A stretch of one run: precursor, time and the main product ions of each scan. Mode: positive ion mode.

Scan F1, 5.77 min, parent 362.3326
118.086 27.42, 132.107 24.49, 135.085 15.75, 190.224 16.32, 270.277 100.00, 279.891 17.49, 298.314 16.61, 313.845 16.32, 314.303 33.23, 315.305 24.78

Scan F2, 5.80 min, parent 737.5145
46.978 63.16, 287.077 57.91, 297.173 68.42, 299.066 82.90, 352.319 69.76, 437.191 100.00, 438.185 60.54, 472.214 73.67, 591.095 59.20, 653.777 75.01

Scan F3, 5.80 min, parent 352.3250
106.088 80.86, 123.076 48.71, 127.044 50.44, 212.915 94.78, 230.929 44.34, 290.903 42.60, 292.886 47.83, 336.322 100.00, 337.330 48.71, 337.339 46.95

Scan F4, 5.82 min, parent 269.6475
101.953 41.55, 107.085 52.10, 133.040 38.04, 135.080 85.21, 138.140 38.04, 155.007 39.43, 156.045 57.03, 156.891 37.33, 169.053 100.00, 191.080 47.19

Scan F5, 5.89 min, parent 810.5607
184.070 11.58, 396.345 100.00, 397.346 16.75, 437.191 13.93, 453.163 9.39, 460.245 7.35, 467.299 7.35, 613.134 7.04, 613.947 7.82, 703.732 8.29

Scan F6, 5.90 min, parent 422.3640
107.083 25.71, 183.118 28.03, 195.110 23.83, 213.970 27.10, 225.040 25.24, 251.170 28.98, 306.695 23.83, 314.345 26.17, 357.353 39.72, 422.359 100.00

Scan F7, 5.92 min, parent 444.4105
132.097 66.17, 210.260 49.61, 316.996 43.31, 336.322 55.92, 338.340 73.22, 380.353 74.00, 382.365 85.06, 383.369 100.00, 441.380 48.03, 442.379 78.72

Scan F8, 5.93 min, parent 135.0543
106.067 100.00, 119.060 46.07, 121.085 9.80

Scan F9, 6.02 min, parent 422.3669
168.065 7.73, 203.946 8.15, 266.977 9.12, 356.316 8.15, 357.218 7.73, 357.357 11.33, 396.234 8.56, 419.386 11.88, 420.397 7.87, 422.361 100.00

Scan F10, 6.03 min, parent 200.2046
106.993 43.73, 126.053 33.33, 130.968 31.69, 134.084 33.33, 139.960 36.06, 156.973 42.63, 158.967 44.26, 174.982 100.00, 176.979 86.87, 200.202 48.10

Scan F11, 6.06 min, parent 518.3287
124.997 24.84, 135.125 18.96, 146.980 67.33, 184.070 100.00, 258.106 19.93, 292.971 18.96, 313.274 62.74, 314.281 30.05, 459.249 62.40, 461.252 27.78

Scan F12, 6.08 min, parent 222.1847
123.085 51.12, 132.960 51.12, 134.944 100.00, 143.088 48.88, 147.977 58.89, 154.076 72.22, 154.904 52.25, 171.081 60.01, 187.907 50.00, 207.093 52.25

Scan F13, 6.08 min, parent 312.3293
135.113 45.87, 135.166 44.04, 237.093 44.04, 252.043 48.63, 258.270 44.95, 258.296 56.88, 268.988 46.78, 276.905 100.00, 292.144 45.87, 312.327 68.80

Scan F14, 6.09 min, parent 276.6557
105.066 63.95, 162.932 67.44, 184.068 88.36, 193.129 67.44, 204.116 76.72, 220.096 100.00, 222.986 63.95, 224.095 67.44, 230.111 69.74, 231.120 62.77

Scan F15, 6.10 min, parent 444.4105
132.102 25.63, 336.323 18.70, 337.326 17.43, 338.340 25.63, 380.352 17.02, 381.351 22.06, 382.367 92.24, 384.369 17.43, 442.386 40.55, 444.405 100.00

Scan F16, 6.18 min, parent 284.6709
111.113 56.98, 139.008 63.96, 140.047 63.96, 143.014 68.60, 192.969 56.98, 194.136 56.98, 224.173 58.15, 244.025 96.53, 244.931 100.00, 251.176 55.81

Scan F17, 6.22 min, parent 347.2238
102.088 37.60, 118.088 46.14, 130.071 45.29, 154.944 42.72, 237.900 51.27, 254.275 37.60, 284.292 65.82, 298.309 100.00, 299.312 87.16, 300.316 79.49

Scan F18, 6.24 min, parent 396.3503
195.063 19.11, 205.095 22.78, 263.914 20.95, 296.328 21.31, 309.159 19.85, 327.662 22.78, 330.274 20.21, 336.318 28.29, 338.339 100.00, 382.428 23.53

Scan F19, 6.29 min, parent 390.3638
118.087 14.86, 166.105 22.85, 256.261 43.73, 266.282 15.15, 298.309 100.00, 299.315 38.57, 300.314 15.15, 326.342 20.29, 336.247 15.71, 342.332 23.72

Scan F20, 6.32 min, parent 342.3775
136.935 20.96, 140.047 24.88, 156.179 29.69, 162.955 21.40, 174.184 29.26, 184.072 34.49, 230.247 24.01, 230.257 33.19, 279.100 22.27, 298.307 100.00

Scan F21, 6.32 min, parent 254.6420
95.089 52.15, 131.974 46.14, 157.103 45.29, 177.994 61.52, 183.974 46.14, 185.971 45.29, 214.923 51.27, 216.939 59.81, 234.936 100.00, 252.959 50.44

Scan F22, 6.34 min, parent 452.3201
122.043 15.66, 153.032 16.21, 167.046 17.03, 196.071 100.00, 239.239 20.61, 278.293 15.93, 295.205 15.11, 313.271 43.95, 314.275 24.17, 434.296 20.32

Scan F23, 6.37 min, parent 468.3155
184.076 14.72, 224.957 14.72, 296.291 28.42, 300.288 18.53, 313.275 43.41, 327.288 44.68, 368.030 14.47, 438.749 15.99, 466.385 100.00, 466.483 18.27

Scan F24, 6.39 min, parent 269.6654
104.105 46.66, 118.924 41.67, 177.012 57.52, 184.070 100.00, 191.945 40.84, 195.950 62.50, 197.085 45.00, 210.964 54.98, 244.025 45.83, 254.242 41.67

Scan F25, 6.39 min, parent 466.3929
92.058 31.57, 95.085 28.94, 99.989 34.20, 123.122 28.94, 152.159 28.42, 292.296 41.06, 327.289 100.00, 328.292 28.94, 332.062 28.42, 420.173 34.20

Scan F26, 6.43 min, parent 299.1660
110.969 44.43, 127.037 43.53, 130.032 100.00, 136.932 43.53, 142.969 54.64, 148.036 51.86, 180.958 55.57, 184.075 55.57, 230.926 52.78, 242.992 59.28

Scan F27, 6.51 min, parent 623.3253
265.007 32.35, 283.020 100.00, 341.303 61.77, 342.311 21.24, 350.133 19.93, 357.061 18.96, 443.247 57.18, 444.257 27.12, 458.220 19.60, 506.219 17.65

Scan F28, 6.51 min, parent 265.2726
90.098 37.79, 110.061 33.08, 132.104 33.08, 134.068 33.08, 140.926 35.42, 229.231 41.72, 239.014 37.01, 256.263 100.00, 257.274 45.68, 263.119 40.16

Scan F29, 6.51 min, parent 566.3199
104.107 100.00, 105.110 31.96, 184.073 56.79, 198.803 37.87, 246.064 36.69, 297.166 31.96, 431.203 31.37, 461.241 64.50, 482.368 31.37, 564.394 37.28

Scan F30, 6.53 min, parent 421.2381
107.088 13.01, 146.979 40.82, 149.096 100.00, 221.051 15.05, 256.262 59.42, 257.267 13.01, 273.108 17.09, 321.144 22.71, 351.385 13.77, 419.273 27.81

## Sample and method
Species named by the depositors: Bryozoan and Tunicates
Acquired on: maXis
Preparation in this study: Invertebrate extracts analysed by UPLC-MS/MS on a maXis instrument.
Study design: Extracts of bryozoan and tunicate invertebrates from a reef were profiled by UPLC-MS/MS for molecular networking.
Material: invertebrate extract (bryozoan or tunicate)
Method: UPLC-MS/MS, maXis
Data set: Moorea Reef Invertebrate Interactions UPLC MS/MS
